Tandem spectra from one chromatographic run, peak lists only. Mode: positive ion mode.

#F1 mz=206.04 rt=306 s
55.9348: 1000, 73.0275: 381, 160.0434: 564, 160.0982: 423

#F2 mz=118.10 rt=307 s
55.9335: 215, 58.0652: 1000, 58.0878: 25, 59.0725: 266, 59.9278: 26
71.9304: 277, 72.0818: 75, 72.9368: 589, 76.9326: 83, 89.9394: 202
100.9505: 45

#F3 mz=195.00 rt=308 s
53.9419: 176, 77.0386: 280, 93.0652: 1000, 103.0532: 324, 108.0489: 166
114.9627: 171, 121.0619: 614, 121.0715: 439, 136.0498: 279, 163.0629: 407
163.0810: 204, 177.0911: 849

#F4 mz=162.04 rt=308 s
70.0625: 231, 73.0277: 1000, 82.0156: 139, 116.0459: 51, 116.0709: 490
144.0480: 142

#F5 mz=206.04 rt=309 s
73.0280: 1000

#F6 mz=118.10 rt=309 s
55.9334: 234, 56.0485: 46, 56.9436: 42, 58.0646: 1000, 59.0715: 356
71.9282: 291, 72.0797: 26, 72.9358: 722, 76.9212: 27, 76.9376: 36
89.9394: 171

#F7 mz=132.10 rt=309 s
50.0128: 113, 51.0219: 397, 55.9346: 126, 57.0553: 45, 62.9283: 48
71.9289: 86, 72.9366: 525, 73.9348: 51, 73.9392: 153, 77.0377: 808
86.0990: 92, 89.9416: 220, 90.9028: 1000, 90.9391: 66, 103.9527: 111
104.0493: 293, 105.0357: 266, 113.9607: 21

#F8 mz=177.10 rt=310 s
55.9322: 395, 65.0376: 350, 72.9338: 248, 72.9381: 45, 90.9077: 151
94.8959: 206, 103.0518: 215, 131.0841: 61, 135.0821: 246, 135.9247: 471
135.9296: 123, 149.0236: 1000, 158.9547: 67, 158.9622: 200

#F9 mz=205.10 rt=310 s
67.0565: 114, 84.0795: 255, 115.0520: 373, 117.0570: 75, 118.0694: 151
132.0702: 80, 142.0752: 83, 146.0609: 420, 149.0219: 869, 160.9097: 88
186.9756: 427, 188.0698: 1000, 190.0773: 383, 205.1003: 298

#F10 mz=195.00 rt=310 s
91.0501: 695, 149.0739: 1000, 177.0863: 242

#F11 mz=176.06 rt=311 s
55.9361: 1000

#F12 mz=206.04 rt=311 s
73.0294: 1000, 146.8861: 277

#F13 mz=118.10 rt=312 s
55.9341: 109, 57.9336: 28, 58.0652: 1000, 59.0723: 258, 59.9296: 32
71.9289: 263, 72.0829: 23, 72.9368: 497, 89.9371: 151

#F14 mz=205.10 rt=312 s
91.0552: 174, 115.0491: 391, 117.0555: 296, 118.0656: 500, 130.9202: 209
188.0670: 1000

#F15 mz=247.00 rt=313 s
85.0304: 152, 149.0599: 807, 219.0996: 245, 229.0715: 1000

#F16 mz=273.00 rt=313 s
100.9676: 556, 117.9660: 75, 125.9731: 78, 132.0662: 159, 144.9596: 1000
186.9802: 189, 188.9508: 238, 214.1447: 304, 232.0050: 422

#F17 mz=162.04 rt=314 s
70.0629: 148, 70.0709: 65, 73.0270: 1000, 82.0136: 87, 98.9549: 144
116.0511: 62, 116.0711: 334, 132.0815: 22, 144.0445: 46, 144.0657: 324

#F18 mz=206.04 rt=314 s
119.0438: 818, 177.5627: 1000

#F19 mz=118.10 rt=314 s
55.0563: 31, 55.9337: 290, 58.0654: 1000, 59.0728: 246, 71.9296: 225
72.0824: 27, 72.9373: 436, 76.9311: 46, 89.9396: 130

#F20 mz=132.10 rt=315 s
51.0216: 190, 55.9360: 83, 62.9307: 205, 71.9294: 170, 72.9358: 563
73.9375: 152, 77.0416: 340, 86.0944: 44, 89.9392: 129, 90.9027: 1000
90.9406: 122, 103.9600: 49, 105.0382: 73, 113.9551: 187

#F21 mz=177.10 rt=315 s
55.9339: 261, 65.0347: 105, 72.9348: 301, 79.0559: 155, 89.9386: 124
93.0684: 126, 94.8984: 148, 95.0518: 257, 96.9611: 437, 107.0847: 135
115.0541: 327, 117.0665: 141, 130.9249: 100, 130.9661: 150, 131.0830: 349
149.0264: 537, 158.9629: 220, 159.0816: 1000

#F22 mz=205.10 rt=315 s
91.0526: 563, 115.0550: 422, 118.0644: 855, 132.0425: 113, 132.0709: 226
143.0698: 1000, 146.0618: 476, 149.0196: 180, 186.9718: 941

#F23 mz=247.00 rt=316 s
149.0589: 210, 188.0663: 472, 210.8779: 1000, 229.0723: 261, 229.1321: 782

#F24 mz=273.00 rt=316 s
58.0672: 891, 123.1138: 432, 164.8784: 1000, 181.1184: 349, 185.0567: 353

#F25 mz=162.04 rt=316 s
70.0638: 215, 73.0284: 1000, 116.0704: 503, 134.0591: 149

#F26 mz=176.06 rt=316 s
176.1203: 1000

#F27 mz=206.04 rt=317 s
73.0288: 1000, 115.0565: 558

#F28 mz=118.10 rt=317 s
55.9342: 138, 56.9377: 73, 58.0643: 1000, 59.0729: 293, 71.9303: 217
72.9370: 649, 89.9402: 169, 89.9503: 46

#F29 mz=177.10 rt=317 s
55.9383: 122, 65.0397: 179, 72.9342: 487, 73.9422: 140, 89.0398: 154
91.0548: 238, 94.9004: 476, 96.9631: 481, 117.0337: 147, 117.9317: 177
131.0833: 124, 135.9246: 190, 141.0708: 193, 145.0320: 294, 149.0200: 1000
149.0486: 199, 158.9595: 274

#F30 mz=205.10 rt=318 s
117.0636: 526, 118.0666: 646, 130.0663: 185, 142.0634: 64, 144.0768: 324
146.0566: 65, 188.0748: 1000

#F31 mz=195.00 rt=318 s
79.0542: 186, 108.0488: 174, 135.0443: 388, 149.0667: 408, 149.0900: 306
163.0722: 533, 177.0905: 1000

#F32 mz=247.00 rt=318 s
172.8591: 1000

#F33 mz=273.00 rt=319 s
273.0932: 1000, 273.1190: 83, 273.1371: 333, 273.1624: 750, 273.1746: 375
273.1913: 250

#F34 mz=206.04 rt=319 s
73.0267: 303, 88.0752: 1000, 146.8893: 861

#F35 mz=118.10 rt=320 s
55.9326: 205, 56.9388: 43, 58.0638: 1000, 59.0725: 303, 71.9295: 284
72.9366: 764, 76.9284: 27, 89.9388: 181

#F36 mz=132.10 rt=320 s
51.0234: 179, 55.9340: 112, 56.9618: 28, 62.9335: 104, 71.9286: 352
72.9335: 457, 73.9363: 139, 77.0370: 174, 77.0414: 167, 86.0933: 124
86.1012: 69, 89.9373: 88, 89.9417: 88, 90.9024: 1000, 90.9396: 26
103.9534: 38, 104.0506: 57, 105.0718: 38

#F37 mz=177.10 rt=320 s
55.9345: 417, 56.9373: 198, 65.0368: 161, 71.9280: 222, 72.9338: 280
77.0362: 58, 89.0367: 247, 94.8957: 319, 117.0316: 425, 117.9339: 793
131.0419: 225, 131.0783: 150, 135.9047: 76, 135.9236: 153, 135.9343: 76
145.0279: 237, 149.0208: 1000, 158.9659: 124

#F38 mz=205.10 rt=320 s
117.0491: 83, 118.0646: 1000, 124.0788: 256, 130.9312: 176, 143.0710: 550
146.0588: 843, 148.9907: 375, 159.0706: 97, 186.9742: 419

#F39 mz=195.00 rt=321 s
55.9310: 214, 78.0393: 126, 93.0682: 138, 108.0494: 446, 134.8913: 166
136.0488: 1000, 163.0712: 274, 177.1059: 760

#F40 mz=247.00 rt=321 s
169.0861: 614, 185.0490: 1000, 187.0954: 574, 229.0734: 318

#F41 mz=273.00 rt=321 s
120.9781: 123, 134.9872: 78, 136.9872: 104, 137.0035: 156, 161.0072: 141
162.9805: 228, 165.0015: 372, 180.9878: 120, 180.9944: 153, 189.0044: 214
193.0294: 316, 195.0104: 124, 211.0434: 130, 219.0164: 99, 237.0225: 825
253.0140: 106, 254.8677: 214, 255.0335: 1000

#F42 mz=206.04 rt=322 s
73.0286: 876, 95.0864: 1000

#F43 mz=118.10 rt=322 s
55.0525: 40, 55.9345: 180, 58.0645: 1000, 59.0716: 273, 59.9310: 28
71.9290: 365, 72.9367: 818, 76.9332: 132, 89.9408: 314

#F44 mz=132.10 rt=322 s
51.0221: 90, 55.9333: 50, 62.9284: 53, 71.9291: 114, 72.9371: 207
73.9357: 50, 77.0382: 200, 86.0974: 54, 90.9030: 1000, 90.9345: 48
90.9453: 48, 102.9521: 51, 104.0506: 280, 105.0350: 51

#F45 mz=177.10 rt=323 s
55.9317: 30, 57.9307: 93, 65.0398: 66, 72.9355: 208, 93.0304: 59
94.8999: 158, 114.9717: 174, 117.9351: 44, 121.0261: 181, 131.0816: 93
149.0200: 1000, 158.9727: 51, 159.0840: 103, 160.0781: 51

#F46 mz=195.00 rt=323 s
91.0591: 447, 94.0712: 227, 107.0533: 242, 121.0613: 386, 136.0480: 137
149.0737: 1000, 149.0993: 286, 163.0766: 673, 177.0563: 934, 177.1097: 623

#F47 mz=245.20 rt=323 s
123.0794: 1000

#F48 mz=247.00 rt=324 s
171.0999: 995, 172.8627: 1000

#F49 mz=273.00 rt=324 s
164.8739: 167, 237.0192: 1000, 255.0259: 311

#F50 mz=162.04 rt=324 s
70.0643: 125, 73.0290: 1000, 99.9659: 92, 116.0730: 225, 143.9627: 83
144.0601: 55

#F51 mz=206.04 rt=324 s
73.0265: 1000, 92.0575: 748

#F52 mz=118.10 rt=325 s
55.9333: 155, 56.0533: 21, 56.9408: 28, 58.0648: 1000, 59.0718: 390
59.9293: 25, 71.9292: 310, 72.9368: 663, 89.9399: 169

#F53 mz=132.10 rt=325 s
50.0152: 62, 51.0207: 42, 55.9369: 88, 62.9280: 46, 71.9283: 182
72.9373: 429, 73.9364: 286, 77.0380: 326, 89.9440: 101, 90.9036: 1000
90.9384: 55, 103.9581: 39, 113.9631: 124

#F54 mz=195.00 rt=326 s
149.0746: 1000, 152.0625: 505, 163.0803: 532

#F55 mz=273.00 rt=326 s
227.0584: 1000

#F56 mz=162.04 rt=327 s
55.9327: 61, 70.0622: 136, 73.0281: 1000, 116.0723: 411

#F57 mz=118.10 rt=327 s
55.9347: 113, 58.0645: 1000, 59.0727: 251, 59.9278: 43, 71.9294: 228
72.9375: 463, 76.9313: 81, 89.9368: 210

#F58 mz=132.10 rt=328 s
55.9350: 22, 62.9286: 117, 62.9827: 104, 71.9280: 148, 72.9352: 341
73.9363: 76, 73.9454: 100, 77.0369: 128, 86.0958: 135, 89.9454: 83
90.9035: 1000, 90.9347: 28, 90.9448: 56, 103.9516: 89, 104.0502: 59
113.9593: 218

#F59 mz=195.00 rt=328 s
121.0786: 284, 149.0572: 682, 149.0746: 630, 149.0953: 630, 163.0734: 439
166.9967: 1000, 177.0578: 343

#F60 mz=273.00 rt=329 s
125.0425: 185, 169.0234: 216, 209.0650: 120, 227.0716: 1000, 254.8747: 397
255.1317: 133

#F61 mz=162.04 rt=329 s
70.0661: 112, 73.0283: 1000, 116.0700: 156, 147.1044: 81

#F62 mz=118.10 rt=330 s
55.9345: 108, 56.0497: 29, 58.0646: 1000, 59.0724: 324, 71.9283: 148
71.9364: 24, 72.0843: 32, 72.9374: 521, 89.9364: 93, 89.9417: 68

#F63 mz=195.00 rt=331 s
121.0615: 517, 135.0401: 364, 149.0686: 383, 149.1333: 191, 163.0690: 200
163.0793: 1000, 167.0673: 405

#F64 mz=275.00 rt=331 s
55.9307: 59, 56.0492: 29, 61.0090: 20, 70.0638: 388, 104.0521: 362
116.0695: 1000, 137.0148: 31, 185.9530: 71, 215.8157: 115, 215.9676: 153
227.0977: 79, 233.9845: 180, 247.1100: 462

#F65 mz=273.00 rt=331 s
209.0508: 1000

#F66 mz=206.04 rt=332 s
72.9372: 730, 73.0287: 998, 77.0447: 1000

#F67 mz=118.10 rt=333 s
55.9337: 207, 58.0656: 1000, 59.0725: 301, 61.9251: 21, 71.9282: 246
72.0788: 39, 72.9382: 528, 76.9333: 79, 89.9380: 142

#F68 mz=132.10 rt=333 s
50.0130: 48, 51.0239: 69, 55.9339: 93, 62.9268: 81, 62.9349: 43
71.9278: 129, 71.9413: 35, 72.9319: 282, 72.9399: 136, 73.9347: 88
73.9419: 135, 77.0385: 60, 77.0490: 36, 86.0979: 63, 89.9367: 148
90.9038: 1000, 90.9436: 91, 113.9582: 186

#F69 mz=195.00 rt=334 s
77.0360: 115, 93.0721: 252, 121.0617: 72, 121.0979: 215, 136.0427: 380
149.0637: 159, 149.0766: 638, 163.0760: 1000, 165.0735: 252, 177.1658: 261

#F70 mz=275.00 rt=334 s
70.0664: 340, 104.0521: 165, 116.0703: 1000, 128.9839: 52, 130.9657: 141
144.9766: 37, 156.9774: 58, 158.9554: 252, 170.9903: 60, 170.9995: 40
185.0089: 63, 215.8238: 68, 227.1044: 46, 247.1021: 73, 247.1154: 73
255.0081: 74, 257.0417: 197, 273.0300: 356

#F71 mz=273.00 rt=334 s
113.9761: 97, 120.9793: 85, 122.9868: 140, 134.9866: 200, 137.0026: 224
138.9833: 149, 162.9906: 125, 164.9962: 91, 165.0404: 90, 180.9927: 314
191.0196: 107, 193.0291: 205, 211.0374: 204, 219.0085: 187, 237.0239: 1000
253.0209: 134, 255.0317: 772, 271.0285: 139

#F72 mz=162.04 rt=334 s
70.0589: 28, 70.0660: 28, 73.0284: 1000, 98.9627: 49, 116.0481: 36
116.0557: 54, 116.0681: 235, 144.0443: 259, 144.0768: 40

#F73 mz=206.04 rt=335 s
73.0275: 529, 118.0624: 672, 146.0787: 249, 147.0622: 1000

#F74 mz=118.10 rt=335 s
55.0532: 27, 55.9336: 128, 56.0463: 47, 58.0647: 1000, 59.0733: 262
71.9278: 196, 72.9366: 458, 76.9313: 36, 89.9393: 123, 89.9620: 34

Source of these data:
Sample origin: Mus musculus
MS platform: ABI Sciex 5600 TripleTOF
Genotype: wild type
Treatment: none (chow diet)
Material: serum
Run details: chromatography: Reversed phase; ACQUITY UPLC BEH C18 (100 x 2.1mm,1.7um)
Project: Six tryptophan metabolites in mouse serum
